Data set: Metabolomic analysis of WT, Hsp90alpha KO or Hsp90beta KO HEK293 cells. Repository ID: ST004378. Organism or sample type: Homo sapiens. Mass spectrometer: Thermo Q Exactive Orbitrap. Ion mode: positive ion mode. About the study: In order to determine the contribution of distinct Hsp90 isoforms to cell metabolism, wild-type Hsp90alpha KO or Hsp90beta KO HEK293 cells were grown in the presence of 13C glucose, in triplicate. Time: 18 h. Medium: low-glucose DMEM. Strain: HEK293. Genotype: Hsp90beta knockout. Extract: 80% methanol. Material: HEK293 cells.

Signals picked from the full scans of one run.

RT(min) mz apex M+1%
10.24 783.079 5.3e5 -
10.24 167.679 5.2e5 -
10.24 122.096 4.4e5 -
10.24 282.118 3.3e5 -
10.26 147.076 4.7e8 6
10.26 130.050 2.2e8 0
10.26 171.076 1.6e7 8
10.26 131.053 1.2e7 11
10.26 148.073 3.6e6 5
10.26 101.071 2.8e6 5
10.26 115.817 4.3e5 -
10.26 398.032 4.3e5 -
10.28 713.066 5.9e6 -
10.28 711.068 4.9e6 10
10.28 118.086 1.9e6 -
10.28 719.056 1.1e6 -
10.28 553.058 4.1e5 -
10.28 192.934 4.0e5 -
10.28 554.056 3.8e5 55
10.28 499.056 3.5e5 -
10.28 391.053 3.1e5 -
10.30 84.044 5.0e6 5
10.30 715.063 4.6e6 8
10.30 147.071 3.2e6 -
10.30 104.070 1.7e6 -
10.30 130.045 1.5e6 -
10.30 383.121 8.5e5 -
10.30 446.053 6.7e5 -
10.30 147.065 5.2e5 -
10.30 523.047 5.1e5 11
10.30 721.053 3.9e5 -
10.30 448.050 3.8e5 -
10.30 285.046 3.7e5 -
10.32 709.071 2.4e6 11
10.32 340.047 1.3e6 -
10.32 707.074 6.1e5 -
10.32 444.056 5.3e5 -
10.32 552.059 3.8e5 -
10.34 338.049 1.5e6 -
10.34 342.044 5.5e5 -
10.34 714.063 5.4e5 -
10.34 380.112 4.7e5 33
10.36 717.060 2.7e6 8
10.36 118.086 2.1e6 -
10.36 336.053 7.7e5 -
10.36 177.043 5.8e5 -
10.38 179.040 5.8e5 -
10.41 333.086 3.8e5 8
10.43 178.071 3.9e5 -
10.45 76.039 1.2e7 -
10.45 169.986 7.9e5 -
10.47 76.039 2.1e7 -
10.47 148.004 1.4e6 2
10.47 201.054 9.6e5 -
10.49 170.057 3.3e7 4
10.49 131.053 3.4e6 -
10.49 169.058 1.3e6 -
10.49 155.042 6.8e5 5
10.51 133.061 7.4e6 6
10.51 104.070 1.1e6 7
10.51 316.126 4.1e5 -
10.51 192.039 4.1e5 -
10.53 76.039 3.2e7 3
10.53 117.066 2.9e6 6
10.55 339.107 4.3e5 5
10.59 156.077 9.4e6 -
10.59 227.114 1.2e6 11
10.59 248.035 7.1e5 -
10.59 789.130 4.6e5 30
10.61 664.115 1.2e7 26
10.61 106.050 1.2e7 12
10.61 212.095 3.6e6 8
10.61 130.159 2.0e6 -
10.61 332.561 1.2e6 33
10.61 109.060 1.1e6 -
10.61 123.055 8.9e5 9
10.61 73.789 5.0e5 -
10.63 669.132 1.8e6 22
10.63 104.071 1.0e6 -
10.63 81.045 8.8e5 -
10.63 231.097 3.2e5 -
10.63 150.076 3.2e5 -
10.65 216.063 3.7e6 5
10.65 315.149 2.0e6 6
10.65 686.097 9.7e5 25
10.65 323.144 7.2e5 -
10.67 88.039 9.1e5 7
10.67 238.045 7.3e5 7
10.69 130.159 1.9e6 -
10.69 231.064 4.2e5 9
10.71 109.060 2.6e6 -
10.71 107.053 1.9e6 11
10.74 106.050 3.3e7 0
10.74 107.053 2.0e6 10
10.74 88.039 9.6e5 6
10.74 320.091 4.9e5 12
10.76 81.045 8.5e5 -
10.76 289.048 5.6e5 -
10.76 150.014 5.2e5 -
10.78 176.103 9.6e6 6
